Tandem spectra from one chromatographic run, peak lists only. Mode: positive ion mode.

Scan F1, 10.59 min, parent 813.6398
<pre>
283.2641 (84)
284.2669 (20)
285.8567 (13)
379.7108 (13)
454.2641 (14)
484.3338 (18)
489.3580 (15)
496.3409 (16)
507.3091 (13)
539.3679 (16)
557.3899 (16)
602.1384 (15)
706.4816 (38)
745.5651 (15)
746.5876 (14)
749.5583 (33)
791.5433 (15)
792.5364 (15)
809.6732 (25)
809.9257 (14)
810.6025 (25)
810.6741 (29)
811.3462 (17)
811.4706 (18)
811.5994 (57)
811.6771 (18)
812.0416 (25)
813.6435 (1000)
</pre>

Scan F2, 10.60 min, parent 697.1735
<pre>
81.0302 (458)
87.0436 (702)
99.0790 (464)
115.0752 (476)
117.0898 (521)
157.1209 (405)
175.1347 (435)
215.1442 (449)
233.1747 (452)
244.1676 (875)
247.8303 (774)
267.1747 (997)
273.1847 (428)
286.8609 (720)
380.2457 (616)
389.2529 (598)
409.2657 (905)
438.2958 (723)
438.7871 (426)
447.2961 (628)
467.3091 (1000)
467.8129 (565)
496.3260 (914)
505.3278 (455)
525.3456 (669)
554.8774 (554)
583.3943 (458)
679.4562 (557)
</pre>

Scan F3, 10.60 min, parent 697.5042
<pre>
81.0290 (693)
87.0412 (419)
99.0787 (849)
117.0903 (1000)
157.1208 (501)
175.1319 (643)
186.1229 (402)
244.1638 (361)
247.8318 (887)
248.1650 (775)
267.1777 (848)
273.1868 (487)
305.8741 (587)
380.2478 (392)
389.2515 (579)
409.2701 (470)
438.2888 (960)
438.7912 (468)
447.2922 (678)
467.3134 (799)
467.8177 (367)
496.3317 (482)
505.3340 (355)
525.3535 (562)
554.3762 (400)
563.3723 (433)
583.3934 (383)
621.4232 (388)
</pre>

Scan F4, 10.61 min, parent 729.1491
<pre>
87.0421 (62)
101.1002 (53)
116.8663 (35)
290.1401 (35)
337.1072 (46)
685.4366 (879)
686.3680 (68)
686.4362 (481)
687.4492 (110)
688.4376 (41)
706.1514 (668)
706.4858 (1000)
706.5853 (52)
706.8174 (748)
707.1530 (314)
707.2394 (33)
707.5046 (78)
725.1573 (148)
725.4872 (176)
725.5916 (666)
725.8242 (124)
726.0157 (67)
726.1678 (106)
726.4934 (84)
726.5931 (602)
727.3784 (38)
727.4847 (331)
727.5988 (74)
</pre>

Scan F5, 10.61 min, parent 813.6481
<pre>
87.0434 (51)
89.0584 (24)
117.0946 (50)
203.1276 (20)
273.2330 (22)
283.2619 (66)
284.2649 (105)
328.9022 (20)
364.2478 (22)
372.1118 (22)
374.0774 (22)
561.3505 (24)
642.5182 (22)
690.9983 (21)
706.4984 (48)
723.2167 (23)
738.5079 (31)
760.0845 (20)
762.0319 (22)
795.5396 (27)
809.5440 (44)
809.6765 (22)
810.5707 (43)
810.7030 (24)
811.1923 (21)
811.6000 (63)
812.0598 (31)
813.6451 (1000)
</pre>

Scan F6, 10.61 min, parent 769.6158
<pre>
101.0694 (23)
233.8106 (15)
273.1965 (13)
283.2598 (25)
284.2687 (16)
403.2860 (13)
409.7714 (15)
481.3436 (15)
542.0306 (15)
582.3716 (16)
615.0646 (14)
621.4140 (13)
691.2276 (14)
706.1627 (18)
706.4832 (38)
706.8243 (17)
711.5137 (21)
725.1746 (13)
765.5397 (13)
765.6342 (20)
766.5399 (20)
766.6035 (26)
766.6765 (18)
767.0148 (17)
767.2245 (14)
767.6204 (15)
767.7870 (22)
769.6146 (1000)
</pre>

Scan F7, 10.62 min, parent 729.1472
<pre>
117.9601 (36)
157.1129 (31)
175.1269 (39)
415.2327 (31)
614.3511 (34)
685.3506 (39)
685.4347 (588)
686.4424 (355)
687.4459 (48)
701.0153 (33)
706.1521 (812)
706.3282 (44)
706.3780 (34)
706.4835 (1000)
706.8221 (500)
707.1561 (345)
707.4895 (111)
710.9379 (35)
725.1472 (79)
725.4974 (389)
725.5873 (691)
725.8340 (208)
726.1549 (34)
726.5276 (113)
726.5964 (447)
726.8374 (37)
727.4754 (347)
727.5903 (172)
</pre>

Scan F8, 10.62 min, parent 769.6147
<pre>
101.0706 (34)
115.0774 (25)
198.1313 (19)
206.1389 (20)
284.2684 (27)
284.8747 (27)
301.2079 (34)
307.7054 (23)
337.1083 (39)
369.2198 (23)
481.3268 (20)
611.3796 (21)
706.1561 (43)
706.4906 (27)
727.1600 (20)
737.5024 (29)
749.8538 (40)
765.6534 (30)
766.4356 (23)
766.4900 (20)
766.6050 (46)
766.6585 (25)
766.9936 (31)
767.5660 (24)
767.6093 (64)
767.8444 (32)
767.8881 (24)
769.6175 (1000)
</pre>

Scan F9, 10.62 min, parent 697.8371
<pre>
81.0297 (416)
99.0777 (409)
115.0733 (439)
117.0907 (1000)
175.1325 (480)
215.1464 (459)
233.1730 (577)
244.1679 (386)
247.8341 (457)
267.1764 (700)
273.1896 (603)
305.8741 (663)
331.2099 (457)
371.2362 (397)
389.2516 (790)
409.2637 (672)
409.7644 (503)
438.2897 (591)
447.2976 (586)
467.3076 (773)
496.3317 (718)
505.3367 (492)
525.3467 (432)
554.3667 (423)
563.3762 (654)
621.4189 (711)
641.4344 (374)
679.4589 (765)
</pre>

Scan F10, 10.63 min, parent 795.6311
<pre>
99.0784 (139)
101.0942 (98)
117.0899 (139)
157.1212 (111)
175.1331 (162)
233.1743 (122)
267.1803 (127)
302.7086 (72)
305.8728 (137)
380.2607 (66)
389.2470 (94)
409.2654 (89)
447.2927 (173)
467.3073 (176)
467.8098 (74)
496.3298 (105)
503.3167 (69)
505.3296 (111)
525.3513 (111)
554.3698 (105)
563.3743 (88)
583.3894 (80)
641.4399 (88)
679.4529 (80)
737.5015 (86)
738.5078 (76)
793.4907 (264)
795.6328 (1000)
</pre>

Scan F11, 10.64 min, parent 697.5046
<pre>
81.0304 (635)
87.0445 (424)
99.0772 (619)
115.0760 (592)
117.0902 (791)
157.1018 (651)
157.1227 (472)
175.1321 (625)
186.1236 (767)
247.8277 (603)
267.1783 (1000)
305.8716 (834)
389.2479 (896)
409.2698 (721)
410.2674 (488)
438.2880 (896)
447.2928 (979)
448.2924 (456)
467.3090 (936)
467.8100 (499)
496.3275 (534)
496.8343 (475)
505.3310 (885)
525.3506 (544)
525.8559 (687)
554.3757 (713)
621.4160 (469)
679.4619 (563)
</pre>

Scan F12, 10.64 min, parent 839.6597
<pre>
87.0436 (22)
178.1577 (48)
186.1192 (25)
262.2510 (22)
280.2656 (31)
309.2831 (42)
310.2778 (36)
682.6388 (49)
706.1412 (26)
706.5036 (40)
758.0274 (22)
778.5443 (25)
789.5563 (23)
811.1223 (22)
820.5624 (22)
821.0399 (21)
821.5565 (21)
835.6107 (54)
835.6996 (33)
836.0673 (34)
836.2245 (44)
836.5490 (46)
836.6769 (25)
836.7203 (37)
837.6260 (85)
837.7119 (33)
837.8965 (22)
839.6594 (1000)
</pre>

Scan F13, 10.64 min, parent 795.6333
<pre>
87.0418 (106)
99.0781 (168)
115.0714 (70)
117.0897 (172)
175.1325 (115)
233.1715 (57)
273.1826 (66)
313.2000 (78)
389.2488 (72)
438.2892 (168)
438.7912 (62)
447.2925 (125)
467.3084 (115)
467.8082 (74)
496.3287 (113)
505.3330 (108)
524.3427 (57)
525.3506 (65)
554.8727 (55)
583.9024 (75)
621.4200 (66)
679.4659 (89)
747.4855 (56)
792.0306 (55)
792.5468 (55)
793.4986 (391)
793.5743 (100)
795.6330 (1000)
</pre>

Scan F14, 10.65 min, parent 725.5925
<pre>
87.0412 (49)
101.0738 (51)
117.0905 (48)
284.2729 (38)
311.1753 (30)
337.1056 (41)
427.2434 (34)
679.4583 (38)
685.4374 (458)
686.3849 (48)
686.4349 (305)
687.4367 (37)
706.0985 (64)
706.1499 (435)
706.4159 (43)
706.4875 (620)
706.8220 (263)
707.1532 (104)
707.4723 (53)
718.7613 (29)
722.5099 (71)
723.5040 (123)
723.5678 (65)
723.6385 (56)
723.8472 (38)
725.5899 (1000)
</pre>

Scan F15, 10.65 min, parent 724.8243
<pre>
87.0421 (92)
117.0896 (74)
175.1292 (62)
214.1285 (61)
229.1391 (81)
267.1689 (82)
313.2035 (72)
339.2275 (81)
612.4259 (81)
664.4493 (69)
685.4363 (1000)
686.4418 (276)
687.4494 (145)
706.1503 (812)
706.4864 (522)
706.7418 (72)
706.8213 (239)
707.1516 (97)
721.4534 (70)
721.5131 (202)
721.5825 (92)
722.1805 (69)
722.4932 (81)
723.1681 (183)
724.8251 (976)
</pre>

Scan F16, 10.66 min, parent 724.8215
<pre>
87.0446 (90)
115.0770 (58)
117.0921 (66)
175.1374 (75)
389.2541 (59)
438.2891 (80)
505.3394 (48)
597.3741 (55)
685.3628 (57)
685.4350 (675)
686.4349 (403)
687.4522 (55)
706.0278 (50)
706.1501 (462)
706.4837 (661)
706.8193 (329)
707.1487 (163)
721.1323 (50)
721.5034 (150)
721.6307 (67)
721.8401 (104)
722.5114 (85)
722.5770 (79)
723.1653 (209)
724.8257 (1000)
</pre>

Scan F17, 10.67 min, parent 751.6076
<pre>
117.0920 (61)
241.2586 (44)
287.0993 (48)
365.1413 (114)
413.2575 (39)
465.3375 (40)
465.6617 (37)
619.4235 (43)
702.9319 (46)
706.1412 (133)
706.4595 (42)
706.4986 (59)
706.8102 (80)
707.1502 (71)
725.8184 (45)
747.6266 (47)
748.1767 (51)
748.4976 (82)
748.6183 (39)
748.8735 (97)
749.1677 (70)
749.3513 (56)
749.5073 (223)
749.6000 (194)
749.7383 (39)
749.8408 (314)
749.8971 (40)
751.6027 (1000)
</pre>

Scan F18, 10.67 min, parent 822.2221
<pre>
87.0412 (110)
117.0927 (108)
157.1273 (107)
285.8660 (71)
416.3259 (74)
505.3225 (89)
563.3808 (81)
706.1528 (212)
706.4861 (74)
792.5524 (72)
802.8897 (363)
803.2220 (431)
803.5606 (429)
803.8243 (69)
803.8872 (130)
804.5826 (71)
818.5788 (213)
818.9449 (69)
819.0613 (85)
819.5487 (69)
819.6215 (137)
819.8607 (156)
819.8905 (185)
820.2364 (431)
820.3058 (125)
820.5723 (450)
820.7025 (154)
822.2333 (1000)
</pre>

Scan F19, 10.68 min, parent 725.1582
<pre>
81.0299 (52)
117.0906 (56)
200.1216 (62)
229.1428 (38)
271.1989 (38)
284.2650 (42)
313.1913 (57)
314.1378 (37)
561.3469 (38)
621.4163 (57)
685.4457 (429)
686.4359 (164)
687.4254 (47)
706.1509 (321)
706.4831 (333)
706.8172 (213)
707.1567 (131)
721.4940 (51)
721.5869 (49)
722.5110 (67)
723.0286 (40)
723.1642 (137)
723.5093 (223)
725.1577 (1000)
</pre>

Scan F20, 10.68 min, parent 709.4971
<pre>
365.1351 (38)
706.1502 (820)
706.4845 (1000)
706.8189 (655)
707.1526 (324)
707.4882 (117)
707.8235 (48)
</pre>

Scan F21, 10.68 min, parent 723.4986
<pre>
87.0427 (193)
157.1228 (104)
283.2657 (467)
563.3753 (76)
663.4394 (84)
685.4330 (1000)
686.4412 (411)
706.1516 (629)
706.4814 (273)
706.8303 (117)
719.5997 (89)
719.9883 (122)
720.1721 (76)
720.6261 (158)
720.7974 (86)
720.8345 (104)
721.4553 (131)
721.5293 (180)
</pre>

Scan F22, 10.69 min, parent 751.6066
<pre>
81.0285 (55)
101.0670 (57)
117.0902 (74)
331.2090 (48)
497.3514 (42)
619.4315 (45)
624.8256 (47)
706.1507 (233)
706.2441 (43)
706.4872 (176)
706.8281 (86)
725.1538 (56)
725.4973 (110)
725.8336 (120)
730.8250 (58)
733.5721 (68)
744.5206 (45)
748.1603 (65)
748.5089 (133)
748.5955 (79)
748.6445 (63)
748.6905 (44)
749.0115 (111)
749.5071 (337)
749.6003 (206)
749.8439 (218)
749.9567 (43)
751.6064 (1000)
</pre>

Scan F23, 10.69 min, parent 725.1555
<pre>
87.0430 (105)
117.0897 (31)
215.1453 (32)
445.2812 (46)
447.2895 (39)
467.3211 (34)
495.3195 (54)
503.3141 (36)
663.4587 (35)
679.4544 (33)
685.4377 (372)
686.4339 (159)
687.4320 (37)
704.9627 (30)
706.0342 (30)
706.1501 (342)
706.4850 (419)
706.8143 (283)
707.1591 (31)
707.4916 (41)
721.5211 (71)
721.6405 (65)
722.5096 (53)
723.1672 (160)
723.5037 (191)
723.5685 (35)
725.1559 (1000)
</pre>

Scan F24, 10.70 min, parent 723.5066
<pre>
81.0309 (123)
87.0435 (402)
186.1237 (107)
215.1409 (116)
283.2614 (417)
284.2678 (130)
437.2714 (121)
685.4327 (1000)
686.4393 (439)
706.1516 (510)
706.4910 (431)
706.8160 (123)
719.4871 (114)
719.5934 (144)
720.6235 (202)
720.8287 (104)
721.4526 (176)
721.5105 (176)
721.5997 (116)
723.5020 (475)
</pre>

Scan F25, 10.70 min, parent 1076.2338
<pre>
81.0310 (39)
129.1157 (35)
389.2485 (47)
403.6756 (51)
447.2964 (45)
475.2468 (37)
533.3925 (38)
706.1514 (58)
706.4827 (53)
735.4949 (39)
737.5065 (42)
793.5376 (41)
805.5350 (36)
969.6796 (57)
1002.6632 (36)
1047.7286 (338)
1048.2251 (224)
1048.7306 (136)
1049.2561 (38)
1052.7344 (42)
1053.2554 (75)
1054.2410 (39)
1073.2380 (94)
1073.7507 (122)
1073.8776 (54)
1074.2523 (189)
1074.4784 (37)
1076.2319 (1000)
</pre>

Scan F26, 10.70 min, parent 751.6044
<pre>
87.0410 (50)
164.0760 (25)
197.1124 (28)
287.1536 (28)
290.1986 (27)
427.2008 (32)
503.3230 (30)
582.9048 (27)
619.3906 (33)
685.4478 (27)
706.1388 (57)
706.1760 (41)
706.4914 (84)
706.8131 (78)
707.1603 (38)
707.4984 (35)
725.4952 (33)
725.8063 (36)
735.2580 (27)
747.6467 (30)
748.5134 (54)
749.0076 (36)
749.3665 (25)
749.5098 (203)
749.5751 (53)
749.6213 (38)
749.8327 (106)
751.6070 (1000)
</pre>

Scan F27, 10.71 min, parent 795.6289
<pre>
81.0303 (54)
87.0422 (35)
99.0800 (39)
101.0984 (33)
117.0899 (66)
175.1300 (54)
233.1785 (43)
267.1753 (35)
273.1882 (41)
305.8695 (31)
389.2540 (40)
409.2630 (45)
438.2910 (34)
447.2899 (54)
467.3121 (43)
496.3226 (48)
505.3422 (32)
554.3644 (57)
563.3699 (36)
679.4583 (37)
706.4817 (33)
737.4915 (33)
747.4846 (31)
791.6814 (33)
792.0361 (36)
792.5443 (35)
793.4896 (234)
795.6326 (1000)
</pre>

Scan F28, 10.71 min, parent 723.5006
<pre>
81.0292 (118)
87.0423 (478)
175.1297 (182)
283.2600 (513)
284.2626 (125)
337.1030 (145)
383.2676 (118)
619.3972 (134)
685.4392 (1000)
686.4362 (274)
706.1553 (458)
706.4845 (349)
719.5968 (121)
719.8212 (130)
719.9905 (200)
720.5512 (167)
720.6268 (322)
721.5000 (323)
721.5748 (145)
721.6324 (195)
721.8414 (123)
723.4947 (320)
</pre>

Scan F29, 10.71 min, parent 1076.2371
<pre>
87.0420 (89)
101.0713 (20)
175.1336 (26)
177.1043 (20)
213.1108 (22)
271.1434 (29)
408.0968 (20)
562.3914 (20)
619.4005 (21)
795.5326 (21)
926.4529 (26)
959.6390 (21)
991.6855 (20)
1047.7220 (112)
1048.1106 (22)
1048.2316 (158)
1048.7264 (81)
1049.7673 (21)
1052.7281 (77)
1053.2192 (37)
1053.7322 (40)
1072.2635 (37)
1073.1964 (36)
1073.2540 (120)
1073.7479 (124)
1074.2556 (84)
1074.3506 (22)
1076.2310 (1000)
</pre>

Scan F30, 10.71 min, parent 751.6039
<pre>
447.3003 (25)
528.8514 (25)
563.3765 (25)
681.4664 (25)
701.4832 (23)
706.1442 (71)
706.4879 (26)
706.8196 (81)
707.1483 (23)
707.8310 (25)
719.4891 (30)
725.1683 (59)
725.4913 (77)
726.1707 (47)
747.5751 (22)
748.4930 (41)
748.6461 (37)
748.8304 (25)
749.0237 (54)
749.1563 (22)
749.3332 (25)
749.5003 (167)
749.5603 (40)
749.6127 (45)
749.6514 (29)
749.8450 (116)
750.0802 (24)
751.6072 (1000)
</pre>

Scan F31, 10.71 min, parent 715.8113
<pre>
81.0278 (67)
87.0429 (82)
115.0750 (70)
117.0900 (136)
175.1334 (76)
258.1673 (97)
283.2257 (57)
283.2660 (96)
305.8739 (75)
337.1046 (59)
403.2494 (127)
409.2721 (71)
437.2873 (65)
496.3339 (73)
509.3141 (59)
522.8974 (59)
524.3253 (68)
540.8894 (61)
619.3990 (78)
621.4177 (108)
712.1100 (61)
712.1538 (112)
712.4843 (208)
712.5709 (62)
713.4687 (116)
713.5697 (73)
713.8315 (230)
715.8203 (1000)
</pre>

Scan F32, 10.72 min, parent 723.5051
<pre>
87.0419 (558)
99.0805 (215)
115.0742 (219)
117.0897 (219)
200.1217 (301)
267.1747 (335)
283.2625 (590)
284.2636 (225)
325.2197 (225)
331.2116 (205)
438.2829 (191)
496.8317 (161)
525.3594 (167)
685.4353 (1000)
686.4521 (428)
706.1486 (596)
706.4821 (380)
720.5009 (167)
720.6350 (345)
721.5102 (183)
721.5495 (195)
721.6445 (261)
721.8354 (163)
723.5040 (972)
</pre>

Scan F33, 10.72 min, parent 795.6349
<pre>
99.0797 (38)
115.0730 (39)
117.0887 (71)
206.1431 (33)
215.1461 (35)
233.1742 (42)
389.2506 (72)
409.2653 (53)
438.2902 (101)
438.7883 (29)
447.2890 (54)
467.3068 (40)
496.3283 (59)
496.8221 (36)
505.3296 (32)
524.3389 (33)
554.3707 (31)
583.3942 (33)
612.9159 (32)
641.4299 (32)
680.4729 (34)
706.4838 (32)
737.5015 (78)
747.4721 (40)
792.0337 (36)
793.4929 (181)
793.5662 (34)
795.6351 (1000)
</pre>

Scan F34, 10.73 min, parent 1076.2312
<pre>
81.0317 (23)
87.0437 (41)
117.0893 (24)
215.1377 (21)
387.2184 (30)
487.3212 (23)
505.3357 (23)
517.2968 (21)
546.3497 (21)
562.3619 (21)
708.4562 (21)
724.8215 (30)
738.5143 (28)
747.5057 (21)
803.2334 (28)
899.6063 (22)
944.6375 (30)
1043.6382 (37)
1047.2155 (22)
1047.7397 (67)
1048.2109 (105)
1053.7198 (32)
1063.7327 (26)
1068.4507 (23)
1073.2625 (55)
1073.7548 (151)
1074.2596 (120)
1076.2358 (1000)
</pre>

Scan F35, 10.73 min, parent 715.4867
<pre>
81.0305 (184)
87.0419 (336)
117.0901 (151)
265.0999 (98)
283.2631 (264)
325.2199 (116)
331.2022 (144)
337.1015 (131)
349.2039 (100)
403.2473 (160)
408.2520 (184)
409.2807 (96)
438.2864 (102)
466.7998 (93)
495.3224 (111)
496.3299 (160)
524.3459 (107)
533.3270 (122)
591.3705 (100)
646.4375 (124)
711.8042 (171)
712.1354 (327)
712.9794 (116)
713.4851 (151)
713.5532 (102)
713.5777 (118)
713.8224 (267)
715.4782 (1000)
</pre>

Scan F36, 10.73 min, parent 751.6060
<pre>
252.8121 (22)
255.1560 (26)
309.2639 (26)
335.0942 (23)
338.1209 (20)
464.3155 (29)
465.3336 (39)
497.3577 (23)
564.4007 (23)
679.4692 (28)
693.4347 (25)
706.1501 (74)
706.5011 (37)
706.8110 (58)
724.7089 (22)
725.4930 (22)
725.8575 (22)
726.1606 (49)
730.8399 (23)
748.4966 (47)
748.5823 (48)
748.8527 (35)
749.0233 (58)
749.4983 (176)
749.5909 (63)
749.8381 (80)
749.9627 (21)
751.6080 (1000)
</pre>

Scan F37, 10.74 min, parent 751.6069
<pre>
87.0396 (19)
101.0661 (20)
117.0928 (29)
603.9135 (18)
666.7014 (20)
706.1556 (30)
706.4877 (61)
706.8312 (29)
715.4744 (23)
725.1309 (42)
725.4958 (64)
725.8201 (28)
726.1486 (31)
726.4890 (23)
730.4985 (22)
747.6873 (24)
747.8435 (19)
748.1721 (24)
748.5103 (93)
748.6036 (29)
749.0019 (18)
749.1908 (23)
749.3984 (20)
749.5071 (128)
749.5974 (23)
749.6451 (25)
749.8378 (115)
751.6036 (1000)
</pre>

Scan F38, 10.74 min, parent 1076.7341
<pre>
81.0296 (34)
87.0443 (83)
203.1246 (23)
261.1738 (32)
356.2111 (23)
707.4487 (26)
802.8820 (40)
822.5447 (25)
911.6196 (34)
969.6632 (30)
982.4742 (27)
1047.7289 (130)
1048.2445 (65)
1048.7318 (64)
1049.2500 (36)
1052.7083 (43)
1053.2250 (42)
1053.7195 (29)
1054.2097 (25)
1055.7522 (23)
1065.8558 (29)
1072.7742 (31)
1073.2454 (93)
1073.7449 (122)
1074.2544 (143)
1074.7676 (136)
1075.1501 (25)
1076.7400 (1000)
</pre>

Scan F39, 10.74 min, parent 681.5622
<pre>
337.1049 (442)
338.1131 (89)
365.1347 (1000)
366.1383 (190)
367.1409 (22)
495.2684 (24)
551.3166 (21)
607.3950 (36)
663.4503 (27)
678.4161 (56)
679.4642 (45)
679.5567 (24)
681.5624 (566)
</pre>

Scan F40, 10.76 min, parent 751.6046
<pre>
115.0751 (21)
117.0888 (24)
152.0773 (20)
175.1336 (27)
215.1562 (23)
313.1985 (24)
315.1408 (20)
359.2073 (20)
435.2980 (21)
496.3367 (22)
706.1467 (37)
706.4722 (36)
725.1658 (49)
725.4973 (77)
725.8373 (57)
726.0247 (21)
726.1603 (51)
726.4944 (49)
739.1188 (21)
748.1962 (22)
748.5071 (89)
748.6177 (30)
748.8555 (34)
749.0164 (40)
749.1202 (26)
749.5011 (185)
749.8471 (116)
751.6060 (1000)
</pre>

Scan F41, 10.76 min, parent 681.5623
<pre>
99.0788 (21)
337.1035 (454)
338.1053 (102)
365.1361 (1000)
366.1381 (229)
367.1447 (30)
397.2770 (30)
495.2680 (21)
607.3909 (21)
641.4526 (21)
663.4529 (48)
664.4625 (40)
678.4072 (74)
679.4129 (30)
679.4625 (49)
679.5513 (23)
681.5633 (750)
</pre>

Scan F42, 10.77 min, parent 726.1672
<pre>
87.0430 (119)
101.0954 (41)
117.0903 (44)
186.1226 (50)
389.2555 (44)
438.2964 (45)
447.2908 (63)
466.2998 (52)
467.3076 (55)
467.8151 (54)
503.3168 (45)
505.3300 (46)
612.4233 (44)
685.4310 (257)
686.4352 (84)
687.4408 (53)
706.1475 (139)
706.4883 (235)
706.8192 (111)
707.1433 (47)
723.1712 (151)
723.4946 (140)
723.8421 (178)
724.0104 (48)
724.1906 (79)
724.5133 (94)
724.6537 (38)
726.1668 (1000)
</pre>

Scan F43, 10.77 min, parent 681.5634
<pre>
337.0641 (21)
337.1038 (437)
338.1083 (130)
365.0829 (49)
365.1351 (1000)
366.1381 (311)
367.1370 (32)
383.1383 (21)
551.3294 (25)
607.3919 (38)
663.4475 (23)
664.4678 (22)
678.4059 (53)
679.4673 (41)
679.5533 (34)
681.5662 (727)
</pre>

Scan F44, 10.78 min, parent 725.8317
<pre>
81.0291 (32)
87.0424 (45)
115.0717 (24)
117.0901 (50)
186.1255 (35)
215.1426 (34)
233.1773 (27)
244.1669 (24)
267.1776 (44)
273.1790 (26)
306.2123 (26)
325.2216 (64)
360.2574 (27)
389.2504 (25)
467.3118 (32)
496.3280 (36)
505.3289 (23)
563.3749 (32)
685.4337 (108)
686.4357 (68)
706.1376 (38)
706.4845 (96)
706.8168 (28)
723.1655 (91)
723.5037 (113)
723.8480 (123)
724.1754 (113)
725.8315 (1000)
</pre>

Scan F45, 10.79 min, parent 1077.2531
<pre>
81.0277 (29)
87.0409 (38)
117.0890 (38)
203.1287 (36)
233.1736 (27)
261.1698 (26)
679.4531 (23)
737.5116 (29)
795.5378 (32)
853.5822 (31)
911.6421 (28)
912.6210 (26)
969.6720 (40)
1047.7294 (46)
1048.2362 (55)
1048.7473 (53)
1049.2278 (24)
1052.7179 (38)
1053.2308 (48)
1073.2614 (173)
1073.7534 (152)
1074.2640 (132)
1074.7700 (152)
1075.2570 (89)
1075.5834 (46)
1075.6403 (59)
1075.7307 (882)
1077.2498 (1000)
</pre>

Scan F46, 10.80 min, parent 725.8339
<pre>
87.0428 (43)
117.0891 (21)
287.1879 (20)
305.8715 (32)
325.2191 (29)
363.9137 (22)
383.2661 (26)
438.2914 (31)
447.3077 (20)
467.3058 (29)
496.3346 (20)
505.3332 (22)
563.3737 (20)
679.4623 (24)
685.4342 (85)
686.4385 (38)
706.1470 (23)
706.4955 (32)
723.1649 (57)
723.5005 (93)
723.8427 (104)
724.1791 (118)
725.8306 (1000)
</pre>

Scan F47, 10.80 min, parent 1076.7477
<pre>
87.0427 (23)
99.0778 (19)
157.1221 (15)
272.1448 (18)
475.2949 (17)
505.3332 (18)
531.3217 (15)
679.4583 (19)
725.4658 (18)
735.4575 (15)
737.4948 (24)
738.4930 (16)
795.5444 (16)
796.5543 (18)
853.5735 (22)
970.6807 (23)
1047.7339 (18)
1048.2159 (35)
1052.7145 (39)
1053.2292 (27)
1054.2206 (23)
1073.2407 (76)
1073.5970 (15)
1073.7466 (126)
1074.2665 (104)
1074.7767 (98)
1074.9935 (21)
1076.7460 (1000)
</pre>

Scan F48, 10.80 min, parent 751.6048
<pre>
309.2788 (17)
351.1855 (10)
437.3103 (10)
463.5189 (15)
584.8907 (10)
588.4070 (10)
612.4056 (17)
663.7521 (14)
725.1559 (19)
725.4964 (72)
725.8262 (79)
726.1636 (92)
726.5114 (43)
726.8315 (22)
734.1439 (11)
735.2434 (14)
744.5422 (11)
747.5759 (13)
748.5005 (33)
748.5527 (16)
748.5968 (11)
748.8120 (12)
749.0183 (16)
749.5051 (44)
749.6408 (10)
749.8392 (67)
750.0080 (13)
751.6058 (1000)
</pre>

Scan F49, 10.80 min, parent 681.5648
<pre>
337.0638 (38)
337.1030 (433)
338.1102 (65)
365.0523 (20)
365.1353 (1000)
366.1393 (223)
367.1490 (26)
368.1418 (30)
495.2810 (30)
678.4093 (92)
679.3575 (23)
679.4064 (26)
679.4516 (38)
681.5643 (820)
</pre>

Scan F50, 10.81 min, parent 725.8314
<pre>
87.0418 (35)
117.0903 (33)
175.1314 (29)
186.1235 (21)
233.1723 (20)
244.1682 (23)
247.8298 (31)
325.2221 (35)
363.9168 (20)
389.2462 (21)
409.2679 (19)
438.2890 (25)
438.7856 (20)
467.3055 (34)
467.8123 (20)
496.3291 (20)
525.3477 (21)
679.4623 (22)
685.4362 (84)
686.4377 (29)
706.4821 (36)
718.1683 (20)
718.5060 (21)
723.1767 (28)
723.4964 (62)
723.8422 (94)
724.1812 (102)
725.8312 (1000)
</pre>

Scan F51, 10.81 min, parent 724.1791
<pre>
87.0427 (527)
99.0789 (294)
117.0885 (402)
175.1324 (271)
200.1219 (323)
233.1756 (290)
244.1659 (275)
247.8310 (283)
283.2629 (400)
302.2115 (226)
305.8676 (361)
325.2168 (579)
331.2214 (237)
438.2906 (279)
438.7832 (237)
447.2939 (285)
467.3106 (421)
525.3509 (268)
563.3779 (258)
679.4637 (266)
685.4399 (1000)
686.4352 (239)
721.5009 (323)
724.1767 (797)
</pre>

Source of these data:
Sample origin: Homo sapiens
Instrument: maXis
Material: feces
Dataset: Danone fermentation study
